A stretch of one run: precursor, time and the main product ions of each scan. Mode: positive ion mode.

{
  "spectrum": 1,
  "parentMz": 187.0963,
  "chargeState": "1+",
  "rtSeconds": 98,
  "msms": {"123.080": 1000,"151.075": 231,"141.091": 149,"105.070": 112,"187.096": 102,"169.086": 65,"163.940": 26,"128.950": 17}
}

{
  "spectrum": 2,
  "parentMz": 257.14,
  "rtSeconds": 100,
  "msms": {"137.060": 1000,"133.065": 681,"165.091": 413,"105.070": 140,"228.913": 92,"200.918": 92,"218.929": 82,"163.075": 41,"175.075": 31,"140.069": 26,"111.081": 22}
}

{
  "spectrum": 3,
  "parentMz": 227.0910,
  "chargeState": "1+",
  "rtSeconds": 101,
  "msms": {"181.049": 1000,"155.070": 746,"140.047": 419,"209.081": 282,"227.091": 126,"123.044": 104,"123.081": 85,"125.096": 62,"209.116": 44,"181.085": 44,"109.102": 43,"151.112": 41,"121.101": 40,"163.112": 36,"216.910": 35,"109.065": 31,"107.086": 31,"173.081": 29}
}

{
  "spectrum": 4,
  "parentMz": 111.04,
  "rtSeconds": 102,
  "msms": {"111.081": 1000,"111.044": 354}
}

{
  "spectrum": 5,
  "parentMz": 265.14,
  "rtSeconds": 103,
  "msms": {"265.141": 1000,"242.057": 123,"207.098": 32,"224.046": 32,"177.091": 32,"237.043": 26,"161.096": 25,"134.947": 21,"147.080": 20,"127.905": 18}
}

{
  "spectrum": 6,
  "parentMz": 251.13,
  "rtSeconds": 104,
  "msms": {"233.029": 1000,"213.023": 423,"116.966": 238,"233.115": 208,"149.059": 186,"222.903": 184,"215.020": 141,"137.096": 132,"246.126": 130,"217.870": 113}
}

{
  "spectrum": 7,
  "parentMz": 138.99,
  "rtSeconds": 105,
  "msms": {"115.970": 1000,"121.029": 121,"121.101": 40,"111.081": 39,"114.971": 30,"121.040": 23,"121.065": 23,"111.044": 11}
}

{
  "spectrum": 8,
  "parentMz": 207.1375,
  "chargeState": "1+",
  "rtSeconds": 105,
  "msms": {"149.096": 1000,"207.138": 736,"123.081": 342,"107.086": 191,"189.127": 157,"147.116": 132,"196.905": 129,"161.133": 120,"119.085": 109,"165.127": 104,"121.101": 102,"155.977": 87,"135.117": 70,"161.095": 69,"131.086": 69,"189.090": 41,"105.070": 38,"147.081": 37}
}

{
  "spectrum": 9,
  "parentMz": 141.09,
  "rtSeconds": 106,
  "msms": {"117.966": 1000,"116.966": 366,"141.091": 99,"123.081": 66,"123.116": 35,"115.970": 34,"126.972": 33,"113.096": 27,"113.964": 25}
}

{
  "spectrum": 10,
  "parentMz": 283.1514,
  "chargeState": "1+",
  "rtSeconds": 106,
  "msms": {"283.151": 1000,"265.141": 319,"247.132": 10}
}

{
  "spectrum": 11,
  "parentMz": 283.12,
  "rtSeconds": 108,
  "msms": {"265.141": 1000,"207.101": 23}
}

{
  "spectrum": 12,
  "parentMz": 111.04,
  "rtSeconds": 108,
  "msms": {"111.081": 1000,"111.044": 312}
}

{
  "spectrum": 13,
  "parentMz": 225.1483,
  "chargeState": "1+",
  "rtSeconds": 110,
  "msms": {"123.080": 1000,"149.096": 949,"207.138": 866,"119.086": 579,"121.101": 544,"189.128": 362,"165.127": 354,"107.086": 348,"147.117": 322,"161.096": 296,"109.065": 288,"161.132": 276,"137.096": 269,"167.107": 267,"125.096": 267,"139.075": 248,"105.070": 195,"135.117": 189}
}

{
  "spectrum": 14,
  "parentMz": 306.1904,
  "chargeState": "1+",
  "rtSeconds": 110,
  "msms": {"207.138": 1000,"225.148": 422,"149.096": 336,"101.060": 206,"143.106": 87,"189.127": 74,"125.096": 66,"151.076": 60,"109.065": 57,"138.137": 57,"128.154": 49}
}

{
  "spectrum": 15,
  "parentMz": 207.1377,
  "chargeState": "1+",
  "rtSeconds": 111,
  "msms": {"149.096": 1000,"207.138": 703,"123.081": 525,"189.127": 213,"161.132": 206,"107.086": 197,"165.127": 180,"119.086": 161,"147.117": 151,"121.101": 121,"105.070": 83,"135.117": 78,"147.080": 72,"161.096": 70,"155.977": 62,"131.086": 58,"113.060": 58,"137.096": 54}
}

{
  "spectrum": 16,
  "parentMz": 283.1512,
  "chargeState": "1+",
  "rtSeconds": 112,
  "msms": {"283.151": 1000,"265.141": 301,"247.131": 6}
}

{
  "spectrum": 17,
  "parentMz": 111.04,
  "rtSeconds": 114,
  "msms": {"101.187": 1000}
}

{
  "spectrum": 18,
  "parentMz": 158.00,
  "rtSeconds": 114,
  "msms": {"125.003": 1000,"106.992": 773,"158.003": 48,"111.969": 46}
}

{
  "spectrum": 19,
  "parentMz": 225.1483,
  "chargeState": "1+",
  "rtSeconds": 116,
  "msms": {"207.137": 1000,"149.096": 769,"123.080": 716,"121.101": 488,"119.086": 355,"139.075": 326,"125.096": 294,"161.133": 288,"137.096": 273,"107.086": 263,"109.065": 262,"189.127": 260,"147.117": 253,"167.106": 239,"161.096": 233,"165.127": 230,"179.107": 184,"207.101": 183}
}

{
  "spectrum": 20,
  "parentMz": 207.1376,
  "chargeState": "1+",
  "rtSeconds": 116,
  "msms": {"149.096": 1000,"207.138": 779,"107.086": 138,"189.127": 132,"165.127": 117,"123.080": 111,"119.085": 104,"161.095": 84,"147.117": 81,"147.080": 79,"121.101": 68,"155.976": 68,"196.904": 65,"161.011": 62,"189.090": 61,"133.101": 61,"105.070": 59,"109.065": 50}
}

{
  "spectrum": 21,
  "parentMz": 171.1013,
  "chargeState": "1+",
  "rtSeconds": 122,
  "msms": {"125.096": 1000,"107.086": 603,"143.106": 343,"153.091": 173,"171.101": 130,"135.080": 108,"111.081": 95,"101.096": 69,"111.044": 59,"109.065": 50,"153.127": 43,"141.970": 32,"109.102": 20,"135.117": 17,"117.070": 16,"101.060": 15,"105.070": 15,"126.099": 14}
}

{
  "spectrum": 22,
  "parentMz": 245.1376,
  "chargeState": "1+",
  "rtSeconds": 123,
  "msms": {"125.096": 1000,"189.112": 693,"245.138": 430,"227.127": 271,"107.086": 190,"171.101": 164,"135.080": 114,"227.059": 106,"153.091": 77,"121.101": 69,"143.107": 60,"163.111": 58,"199.044": 55,"139.111": 47,"123.081": 31,"116.967": 25,"109.065": 25,"167.106": 25}
}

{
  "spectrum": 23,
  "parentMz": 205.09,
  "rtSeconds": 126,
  "msms": {"205.091": 1000,"183.078": 396,"161.064": 193,"139.051": 38,"149.023": 37,"163.027": 20,"187.112": 18,"145.101": 17,"181.993": 17,"174.072": 17,"152.060": 16,"159.117": 10,"126.044": 10,"163.111": 9,"194.943": 9,"139.982": 9,"109.101": 8,"140.982": 7}
}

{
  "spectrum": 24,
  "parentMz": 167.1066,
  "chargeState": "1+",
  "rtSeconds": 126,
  "msms": {"167.106": 1000,"149.096": 932,"107.086": 900,"105.034": 865,"121.101": 488,"109.065": 321,"125.096": 138,"143.975": 125,"131.085": 124,"149.060": 102,"149.023": 96,"102.971": 89,"123.080": 85,"105.070": 83,"115.970": 71,"121.065": 66,"138.986": 60,"139.112": 58}
}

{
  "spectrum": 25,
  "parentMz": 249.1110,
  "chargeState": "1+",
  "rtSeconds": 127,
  "msms": {"249.111": 1000,"159.080": 231,"187.075": 210,"161.096": 143,"189.091": 121,"231.101": 118,"204.078": 99,"131.085": 83,"171.080": 52,"221.117": 49,"175.096": 44,"216.078": 42,"191.106": 41,"129.070": 39,"121.101": 38,"157.065": 37,"143.086": 36,"199.075": 36}
}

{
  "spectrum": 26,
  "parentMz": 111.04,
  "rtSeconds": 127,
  "msms": {"111.081": 1000,"111.044": 188}
}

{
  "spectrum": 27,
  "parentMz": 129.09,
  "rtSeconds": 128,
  "msms": {"111.081": 1000,"129.091": 613,"101.060": 107}
}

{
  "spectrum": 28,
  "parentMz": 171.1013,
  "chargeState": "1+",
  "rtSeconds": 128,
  "msms": {"125.096": 1000,"107.086": 747,"135.080": 123,"111.081": 110,"153.091": 103,"171.101": 92,"101.096": 76,"117.070": 49,"109.065": 48,"109.101": 43,"111.044": 38,"153.128": 29,"143.107": 22,"135.117": 20,"141.970": 20,"101.060": 16,"139.038": 14,"107.049": 13}
}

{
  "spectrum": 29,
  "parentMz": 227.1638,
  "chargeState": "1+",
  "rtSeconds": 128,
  "msms": {"109.101": 1000,"123.080": 951,"151.112": 921,"125.096": 626,"209.153": 593,"121.101": 484,"133.101": 450,"209.117": 424,"127.112": 372,"191.143": 357,"173.132": 333,"107.086": 311,"116.966": 262,"149.132": 257,"121.029": 241,"135.080": 213,"149.096": 204,"189.111": 204}
}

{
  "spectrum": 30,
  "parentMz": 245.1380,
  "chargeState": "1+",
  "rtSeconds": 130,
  "msms": {"125.096": 1000,"189.112": 706,"245.138": 490,"227.127": 280,"171.101": 183,"107.086": 179,"135.080": 111,"227.060": 95,"153.090": 91,"121.101": 75,"163.111": 60,"109.102": 57,"199.044": 53,"143.106": 45,"135.117": 45,"139.112": 41,"203.049": 39,"221.993": 21}
}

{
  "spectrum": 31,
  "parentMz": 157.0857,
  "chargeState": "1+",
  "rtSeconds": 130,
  "msms": {"111.081": 1000,"157.085": 243,"139.075": 185,"121.065": 145,"103.055": 31,"129.091": 27}
}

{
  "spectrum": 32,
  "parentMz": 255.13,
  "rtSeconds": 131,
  "msms": {"195.099": 1000,"116.966": 123,"237.023": 96,"157.012": 52,"211.044": 45,"195.013": 35,"209.028": 24,"232.056": 23,"111.081": 21,"121.065": 17,"237.147": 15,"214.046": 13,"149.096": 13,"177.091": 12,"173.096": 12,"175.024": 11,"231.054": 11,"219.138": 11}
}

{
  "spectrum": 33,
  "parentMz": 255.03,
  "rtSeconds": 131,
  "msms": {"195.099": 1000,"255.034": 383,"116.966": 138,"237.023": 92,"211.044": 57,"157.012": 50,"195.013": 35,"232.056": 31,"209.028": 25,"111.081": 23,"175.023": 16,"219.101": 16,"237.149": 16,"193.049": 14,"109.065": 13,"149.096": 13,"219.138": 13,"191.107": 12}
}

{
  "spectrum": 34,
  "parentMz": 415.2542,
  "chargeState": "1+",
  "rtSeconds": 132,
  "msms": {"133.086": 1000,"245.069": 343,"263.080": 201,"177.112": 91,"227.058": 43,"261.042": 42,"291.033": 42,"273.024": 39,"149.060": 31,"259.085": 26,"120.935": 21}
}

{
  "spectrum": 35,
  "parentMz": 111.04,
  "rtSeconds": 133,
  "msms": {"111.081": 1000,"111.044": 289}
}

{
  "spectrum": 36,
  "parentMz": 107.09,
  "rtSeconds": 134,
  "msms": {"105.070": 1000,"105.045": 106}
}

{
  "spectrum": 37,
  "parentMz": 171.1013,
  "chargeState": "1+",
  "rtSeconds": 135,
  "msms": {"125.096": 1000,"107.086": 677,"135.080": 118,"153.091": 74,"111.081": 66,"171.101": 59,"101.096": 57,"111.044": 34,"109.065": 20,"117.070": 17,"105.070": 15,"109.102": 14,"143.085": 13,"153.127": 13,"143.106": 12,"117.039": 11,"142.978": 11,"151.070": 11}
}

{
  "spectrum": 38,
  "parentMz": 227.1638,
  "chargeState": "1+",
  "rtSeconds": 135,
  "msms": {"123.080": 1000,"109.101": 891,"151.112": 812,"209.153": 463,"133.101": 385,"125.096": 384,"127.112": 358,"191.143": 312,"121.101": 306,"173.132": 288,"107.086": 279,"149.132": 241,"121.029": 224,"135.080": 188,"209.118": 177,"205.090": 157,"189.112": 137,"119.086": 129}
}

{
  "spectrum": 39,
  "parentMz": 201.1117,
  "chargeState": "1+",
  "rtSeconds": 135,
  "msms": {"137.096": 1000,"119.086": 998,"109.101": 560,"155.107": 318,"165.091": 240,"195.943": 206,"201.111": 206,"173.117": 182,"113.096": 137,"123.080": 131,"147.080": 131,"173.070": 73,"118.065": 59,"183.101": 53,"141.091": 53,"114.055": 52,"183.137": 45,"101.024": 38}
}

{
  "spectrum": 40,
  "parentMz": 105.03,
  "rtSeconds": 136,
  "msms": {"105.034": 1000,"103.055": 12}
}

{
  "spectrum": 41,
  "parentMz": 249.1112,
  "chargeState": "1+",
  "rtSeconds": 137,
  "msms": {"249.111": 1000,"159.080": 176,"187.075": 145,"161.096": 122,"189.091": 102,"131.086": 93,"231.101": 87,"204.078": 86,"129.070": 43,"221.117": 40,"171.080": 38,"157.064": 37,"231.138": 35,"189.128": 31,"199.075": 29,"135.080": 29,"216.077": 28,"227.104": 28}
}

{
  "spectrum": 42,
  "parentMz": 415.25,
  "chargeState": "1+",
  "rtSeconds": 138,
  "msms": {"133.086": 1000,"245.069": 376,"263.080": 305,"177.112": 82,"227.059": 67,"261.041": 41,"273.024": 14,"131.071": 12,"313.847": 11,"115.020": 10}
}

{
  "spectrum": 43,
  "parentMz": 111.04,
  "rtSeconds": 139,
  "msms": {"111.081": 1000,"111.044": 456}
}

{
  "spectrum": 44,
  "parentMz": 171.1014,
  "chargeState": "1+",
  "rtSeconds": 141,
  "msms": {"125.096": 1000,"107.086": 622,"135.081": 95,"111.080": 79,"101.096": 70,"153.091": 45,"101.060": 38,"105.070": 36,"171.101": 22,"117.070": 20,"109.065": 18}
}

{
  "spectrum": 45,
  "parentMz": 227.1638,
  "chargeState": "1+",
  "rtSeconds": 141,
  "msms": {"109.101": 1000,"151.112": 914,"123.080": 774,"209.153": 560,"125.096": 483,"127.112": 350,"165.054": 343,"133.101": 326,"191.143": 324,"121.101": 301,"149.132": 249,"173.132": 233,"107.086": 227,"121.028": 200,"189.112": 175,"135.080": 158,"119.086": 144,"153.091": 131}
}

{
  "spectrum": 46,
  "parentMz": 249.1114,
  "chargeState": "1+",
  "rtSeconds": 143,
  "msms": {"249.112": 1000,"159.080": 213,"187.075": 198,"189.091": 122,"204.078": 107,"231.101": 102,"131.085": 95,"161.096": 91,"227.104": 69,"157.065": 54,"129.070": 51,"171.080": 47,"221.117": 36,"216.077": 34,"199.075": 29,"173.060": 28,"143.085": 27,"205.089": 25}
}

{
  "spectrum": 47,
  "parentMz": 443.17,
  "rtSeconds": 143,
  "msms": {"233.078": 1000,"273.023": 381,"291.034": 353,"149.060": 300,"247.008": 86,"105.034": 70,"187.008": 44,"339.092": 35,"193.084": 15,"220.992": 14,"295.101": 13}
}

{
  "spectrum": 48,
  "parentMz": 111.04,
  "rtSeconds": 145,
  "msms": {"102.377": 1000}
}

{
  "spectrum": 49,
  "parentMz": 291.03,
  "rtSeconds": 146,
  "msms": {"247.008": 1000,"273.023": 507,"291.034": 496,"220.992": 405,"105.034": 269,"268.053": 147,"261.024": 103,"250.042": 74,"202.981": 47,"116.966": 43,"149.060": 32,"219.013": 31,"187.008": 29,"135.080": 19,"204.997": 19,"231.064": 19,"245.071": 17,"163.112": 16}
}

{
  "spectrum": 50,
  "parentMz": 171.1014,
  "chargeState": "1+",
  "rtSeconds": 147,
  "msms": {"125.096": 1000,"107.086": 722,"135.080": 109,"111.081": 73,"101.096": 60,"171.100": 39,"105.070": 21,"153.091": 20,"117.070": 17,"109.065": 15,"132.892": 10}
}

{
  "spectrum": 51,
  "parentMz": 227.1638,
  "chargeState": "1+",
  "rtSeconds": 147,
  "msms": {"109.101": 1000,"151.112": 640,"123.080": 384,"209.153": 352,"127.112": 303,"125.096": 226,"191.143": 221,"121.101": 204,"149.132": 175,"173.132": 172,"133.101": 167,"107.086": 148,"169.122": 118,"127.075": 99,"167.143": 92,"135.080": 70,"189.112": 68,"119.086": 68}
}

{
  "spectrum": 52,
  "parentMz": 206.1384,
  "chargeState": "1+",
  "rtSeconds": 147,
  "msms": {"189.112": 1000,"125.096": 554,"171.101": 256,"141.978": 164,"105.034": 135,"107.085": 64,"153.091": 32,"135.080": 27,"143.107": 25,"139.981": 17,"197.011": 15,"160.119": 13,"146.996": 13,"179.792": 13}
}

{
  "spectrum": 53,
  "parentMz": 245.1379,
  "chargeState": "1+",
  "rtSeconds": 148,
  "msms": {"125.096": 1000,"189.112": 635,"245.138": 502,"227.127": 304,"171.101": 220,"107.086": 182,"121.101": 125,"227.058": 105,"135.080": 81,"139.111": 68,"163.112": 68,"153.091": 67,"135.117": 41,"143.106": 37,"109.101": 35,"199.044": 30,"181.122": 30,"185.117": 28}
}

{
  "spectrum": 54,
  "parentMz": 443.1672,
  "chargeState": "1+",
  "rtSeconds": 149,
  "msms": {"233.078": 1000,"291.034": 468,"273.023": 429,"149.060": 393,"247.007": 121,"105.034": 94,"339.091": 53,"187.007": 52,"295.102": 31,"220.992": 22,"303.070": 11,"273.071": 11,"319.135": 10}
}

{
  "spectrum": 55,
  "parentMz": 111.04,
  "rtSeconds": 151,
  "msms": {"102.385": 1000}
}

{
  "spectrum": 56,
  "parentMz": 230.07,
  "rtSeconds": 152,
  "msms": {"105.034": 1000,"197.012": 369,"163.028": 289,"149.060": 149,"215.023": 135,"207.054": 115,"181.038": 73,"179.001": 73,"110.105": 50,"145.017": 38,"119.002": 28,"189.069": 23,"109.101": 23,"106.037": 22,"225.064": 12}
}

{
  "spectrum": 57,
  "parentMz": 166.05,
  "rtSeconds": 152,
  "msms": {"105.034": 1000,"163.028": 633,"161.012": 468,"142.979": 212,"143.001": 203,"142.967": 202,"119.002": 122,"145.017": 102,"100.991": 84,"141.979": 83,"139.982": 71,"116.966": 54,"124.087": 52,"114.971": 49,"124.991": 49,"106.037": 44,"148.112": 25,"137.987": 25}
}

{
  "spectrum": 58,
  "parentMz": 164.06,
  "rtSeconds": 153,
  "msms": {"140.982": 1000,"139.982": 308,"117.966": 257,"116.966": 170,"105.034": 26,"115.970": 14,"132.044": 12}
}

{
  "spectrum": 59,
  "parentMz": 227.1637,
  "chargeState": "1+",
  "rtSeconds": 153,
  "msms": {"109.101": 1000,"151.112": 551,"123.080": 371,"127.112": 331,"209.153": 328,"125.096": 271,"191.143": 190,"149.132": 184,"133.101": 167,"173.132": 149,"107.086": 133,"121.101": 118,"167.143": 110,"169.122": 98,"127.075": 76,"123.117": 55,"153.091": 54,"135.080": 53}
}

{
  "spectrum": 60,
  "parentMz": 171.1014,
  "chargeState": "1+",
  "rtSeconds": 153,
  "msms": {"125.096": 1000,"107.086": 722,"135.080": 126,"111.081": 101,"101.096": 73,"117.070": 43,"153.091": 25,"171.101": 23,"101.060": 21,"105.071": 19,"151.070": 18,"109.065": 17,"135.116": 15,"131.002": 12,"109.102": 11}
}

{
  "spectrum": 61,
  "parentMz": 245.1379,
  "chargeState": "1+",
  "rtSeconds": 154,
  "msms": {"125.096": 1000,"189.112": 614,"245.138": 361,"227.127": 233,"171.101": 224,"107.086": 173,"135.080": 93,"153.091": 87,"143.107": 59,"227.059": 36,"109.101": 36,"121.101": 32,"199.044": 25,"139.112": 24,"111.081": 19,"163.111": 16,"116.966": 16,"135.117": 14}
}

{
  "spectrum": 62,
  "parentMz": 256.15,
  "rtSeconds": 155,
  "msms": {"105.034": 1000,"143.036": 557,"245.069": 554,"163.027": 541,"152.041": 249,"149.060": 240,"227.059": 184,"133.028": 162,"106.037": 149,"181.039": 72,"221.118": 63,"134.031": 60,"233.069": 59,"197.013": 57,"171.049": 47,"107.085": 43,"145.017": 41,"140.101": 35}
}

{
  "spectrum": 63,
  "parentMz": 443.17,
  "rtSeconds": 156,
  "msms": {"233.078": 1000,"291.034": 490,"273.023": 443,"149.060": 362,"247.008": 116,"105.034": 101,"339.091": 55,"187.008": 52,"295.102": 26,"303.070": 20,"321.079": 17,"273.071": 16}
}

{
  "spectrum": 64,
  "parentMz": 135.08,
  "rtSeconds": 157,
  "msms": {"135.080": 1000,"107.086": 733,"117.070": 130,"107.049": 89,"105.070": 84,"124.046": 70,"109.101": 68,"109.065": 25,"119.085": 22,"115.054": 22,"115.041": 21,"124.054": 10}
}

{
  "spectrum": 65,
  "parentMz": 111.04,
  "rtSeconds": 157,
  "msms": {"111.081": 1000,"111.044": 358}
}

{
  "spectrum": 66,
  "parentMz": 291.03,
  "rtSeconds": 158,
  "msms": {"247.007": 1000,"291.034": 526,"273.023": 515,"220.992": 411,"105.034": 302,"268.053": 133,"261.024": 83,"250.043": 53,"116.966": 44,"105.070": 39,"135.080": 31,"202.981": 29,"109.065": 28,"204.997": 27,"163.111": 24,"149.060": 24,"145.101": 23,"123.080": 23}
}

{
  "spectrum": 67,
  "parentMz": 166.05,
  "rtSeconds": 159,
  "msms": {"105.034": 1000,"163.028": 573,"142.979": 177,"142.967": 155,"119.002": 138,"145.017": 131,"161.012": 86,"100.991": 84,"106.037": 62,"116.966": 59,"124.087": 46,"143.002": 45,"139.982": 40,"141.978": 35,"137.987": 34,"156.957": 33,"114.971": 33,"137.012": 30}
}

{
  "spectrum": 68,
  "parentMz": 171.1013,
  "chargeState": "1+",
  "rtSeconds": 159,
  "msms": {"125.096": 1000,"107.086": 604,"135.080": 84,"111.081": 73,"101.096": 64,"153.091": 42,"171.101": 29,"109.065": 17,"105.070": 16,"117.070": 15,"101.060": 14}
}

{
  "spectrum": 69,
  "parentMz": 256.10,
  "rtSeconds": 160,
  "msms": {"105.034": 1000,"163.028": 522,"143.036": 484,"245.069": 420,"227.059": 143,"152.041": 130,"149.060": 121,"145.017": 91,"181.038": 85,"171.048": 73,"106.037": 62,"197.013": 59,"237.063": 51,"134.030": 44,"119.002": 41,"215.022": 35,"205.080": 34,"246.073": 29}
}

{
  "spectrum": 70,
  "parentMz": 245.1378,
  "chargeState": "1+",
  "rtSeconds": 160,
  "msms": {"125.096": 1000,"189.112": 500,"245.138": 386,"171.101": 340,"227.127": 243,"107.086": 154,"153.091": 94,"135.080": 90,"143.107": 55,"109.101": 32,"227.058": 26,"111.080": 18,"117.070": 18,"101.096": 15}
}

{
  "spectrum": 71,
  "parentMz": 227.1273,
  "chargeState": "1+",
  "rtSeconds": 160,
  "msms": {"227.127": 1000,"125.096": 455,"189.112": 236,"171.101": 157,"107.086": 86,"135.081": 61,"109.101": 57,"153.091": 50,"163.111": 25,"121.101": 24,"143.107": 24,"117.070": 19,"135.117": 8,"111.081": 8,"123.080": 7,"181.122": 7}
}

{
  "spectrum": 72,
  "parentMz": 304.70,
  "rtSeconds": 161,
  "msms": {"133.086": 1000,"102.068": 367,"275.060": 223,"177.112": 165,"293.070": 142,"124.081": 127,"105.034": 118,"166.060": 113,"267.054": 101,"233.154": 54,"149.096": 41,"157.083": 37,"151.111": 36,"163.111": 31,"165.052": 30,"175.111": 29,"135.080": 29,"161.096": 29}
}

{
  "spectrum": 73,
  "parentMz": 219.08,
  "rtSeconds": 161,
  "msms": {"105.034": 1000,"163.028": 409,"149.059": 125,"145.017": 95,"181.038": 84,"143.036": 83,"189.091": 60,"177.091": 55,"197.012": 50,"119.002": 44,"152.041": 41,"201.092": 35,"100.991": 35,"159.080": 27,"106.037": 27,"195.942": 25,"171.032": 21,"191.106": 19}
}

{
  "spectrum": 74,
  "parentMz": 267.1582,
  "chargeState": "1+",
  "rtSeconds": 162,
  "msms": {"209.117": 1000,"267.157": 359,"249.148": 312,"191.106": 241,"167.106": 161,"189.127": 158,"231.138": 144,"207.138": 143,"149.096": 133,"125.060": 113,"123.081": 91,"163.112": 75,"121.101": 75,"101.060": 71,"107.086": 66,"141.091": 65,"197.117": 63,"111.081": 62}
}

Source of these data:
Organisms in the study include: Homo sapiens, Felis catus
MS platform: qExactive
Run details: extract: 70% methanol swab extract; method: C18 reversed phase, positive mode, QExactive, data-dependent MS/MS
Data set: Fermentation Festival Samples GNPS
